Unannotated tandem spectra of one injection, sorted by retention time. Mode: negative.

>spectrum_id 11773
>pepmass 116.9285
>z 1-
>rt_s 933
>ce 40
m/z, int
66.1311, 5
98.2219, 5
100.9259, 100
108.5759, 4
111.2580, 5
$$$$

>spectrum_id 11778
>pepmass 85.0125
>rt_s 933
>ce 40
m/z, int
85.0296, 100
$$$$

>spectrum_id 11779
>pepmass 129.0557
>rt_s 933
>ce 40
m/z, int
53.5499, 100
127.1222, 93
$$$$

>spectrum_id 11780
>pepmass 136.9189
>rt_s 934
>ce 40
m/z, int
55.1457, 99
64.3084, 89
67.4920, 100
77.4691, 90
119.1673, 92
125.7058, 100
$$$$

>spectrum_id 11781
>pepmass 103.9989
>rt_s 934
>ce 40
m/z, int
55.6264, 100
58.5748, 78
59.4184, 99
$$$$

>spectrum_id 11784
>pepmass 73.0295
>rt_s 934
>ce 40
m/z, int
63.3357, 3
73.0295, 100
$$$$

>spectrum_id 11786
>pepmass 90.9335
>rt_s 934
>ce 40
m/z, int
59.9672, 8
74.9908, 100
90.9335, 35
$$$$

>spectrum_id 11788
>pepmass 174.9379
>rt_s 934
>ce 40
m/z, int
78.9590, 41
156.9461, 100
$$$$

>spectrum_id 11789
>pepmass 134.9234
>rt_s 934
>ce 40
m/z, int
55.9709, 82
58.9890, 87
90.9335, 100
$$$$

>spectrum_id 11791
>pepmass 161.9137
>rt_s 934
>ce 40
m/z, int
86.9693, 4
109.9188, 5
115.9208, 100
161.9137, 18
$$$$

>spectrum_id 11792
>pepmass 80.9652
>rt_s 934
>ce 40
m/z, int
62.9638, 5
78.9591, 52
80.9652, 100
$$$$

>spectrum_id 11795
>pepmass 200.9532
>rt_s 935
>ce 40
m/z, int
66.9740, 3
78.9592, 13
94.0581, 3
156.9462, 100
178.8289, 3
182.9426, 4
200.9534, 94
$$$$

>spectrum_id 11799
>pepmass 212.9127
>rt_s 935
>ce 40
m/z, int
78.9590, 100
182.8548, 9
212.9124, 17
$$$$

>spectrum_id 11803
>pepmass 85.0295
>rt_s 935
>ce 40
m/z, int
50.2033, 46
85.0295, 100
$$$$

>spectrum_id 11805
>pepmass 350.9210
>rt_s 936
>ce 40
m/z, int
78.9590, 21
156.9461, 85
174.9567, 100
304.2458, 3
$$$$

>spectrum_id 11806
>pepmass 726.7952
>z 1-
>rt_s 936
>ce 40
m/z, int
70.0490, 3
78.9590, 5
156.9463, 5
174.9561, 3
276.8900, 5
278.8687, 19
313.2998, 3
338.8581, 13
356.8572, 44
374.8685, 100
550.8353, 16
682.8783, 3
$$$$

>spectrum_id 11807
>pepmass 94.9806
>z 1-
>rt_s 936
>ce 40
m/z, int
51.4960, 4
52.2915, 5
68.6558, 5
77.9696, 100
78.9589, 5
$$$$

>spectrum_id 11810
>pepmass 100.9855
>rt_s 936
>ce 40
m/z, int
57.8583, 66
65.6995, 65
66.2659, 69
73.0295, 100
83.2791, 74
88.9374, 66
89.7332, 75
93.4799, 68
$$$$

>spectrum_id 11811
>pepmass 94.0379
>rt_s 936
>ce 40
m/z, int
60.9027, 4
66.0349, 4
76.9699, 14
94.0378, 100
$$$$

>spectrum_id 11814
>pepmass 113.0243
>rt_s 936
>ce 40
m/z, int
68.9958, 100
81.9948, 24
84.0698, 30
105.3769, 27
107.4218, 23
109.7963, 26
111.4061, 24
$$$$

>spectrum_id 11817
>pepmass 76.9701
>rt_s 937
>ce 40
m/z, int
59.9670, 3
59.9849, 2
76.9700, 100
$$$$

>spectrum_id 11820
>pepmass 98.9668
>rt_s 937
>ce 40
m/z, int
57.9101, 100
$$$$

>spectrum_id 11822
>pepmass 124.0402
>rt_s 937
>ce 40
m/z, int
55.5328, 33
57.0851, 29
75.5924, 31
82.1480, 30
124.0402, 100
$$$$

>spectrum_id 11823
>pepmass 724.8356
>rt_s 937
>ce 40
m/z, int
61.0763, 10
78.9590, 14
95.0812, 9
156.1210, 13
156.9464, 52
174.9565, 97
203.1105, 10
290.9975, 10
336.8701, 42
350.9200, 15
354.8798, 30
372.8924, 100
548.8571, 13
$$$$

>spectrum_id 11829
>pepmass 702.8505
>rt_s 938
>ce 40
m/z, int
94.9388, 10
156.9462, 51
174.9570, 100
350.9214, 50
598.1364, 13
621.5670, 12
$$$$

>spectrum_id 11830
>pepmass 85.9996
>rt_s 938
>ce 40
m/z, int
52.6348, 9
56.4035, 12
61.5308, 10
62.0991, 11
74.0870, 9
75.5847, 10
85.9996, 100
$$$$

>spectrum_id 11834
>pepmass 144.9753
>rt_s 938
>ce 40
m/z, int
62.5805, 83
65.0866, 92
78.5194, 100
84.7254, 96
98.1245, 89
$$$$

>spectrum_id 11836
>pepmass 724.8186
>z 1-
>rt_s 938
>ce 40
m/z, int
68.0576, 10
82.0640, 9
144.0692, 10
156.9461, 60
174.9565, 100
258.8821, 11
276.8957, 13
303.3535, 8
336.8696, 33
350.9221, 13
354.8783, 20
372.8925, 98
439.3141, 9
548.8583, 12
$$$$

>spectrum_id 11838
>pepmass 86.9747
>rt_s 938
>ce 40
m/z, int
78.9590, 100
$$$$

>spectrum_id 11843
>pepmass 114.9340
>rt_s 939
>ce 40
m/z, int
71.0500, 5
97.9313, 30
114.9341, 100
$$$$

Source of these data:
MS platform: Thermo Q Exactive HF-X Orbitrap
Study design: Mice were infected intraperitoneally with Escherichia coli and serum was collected 48 hours later to study changes in microbial metabolites. Infected mice are compared with uninfected controls by non-targeted metabolomics.
Method: negative ion data-dependent MS/MS
Run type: pooled QC
This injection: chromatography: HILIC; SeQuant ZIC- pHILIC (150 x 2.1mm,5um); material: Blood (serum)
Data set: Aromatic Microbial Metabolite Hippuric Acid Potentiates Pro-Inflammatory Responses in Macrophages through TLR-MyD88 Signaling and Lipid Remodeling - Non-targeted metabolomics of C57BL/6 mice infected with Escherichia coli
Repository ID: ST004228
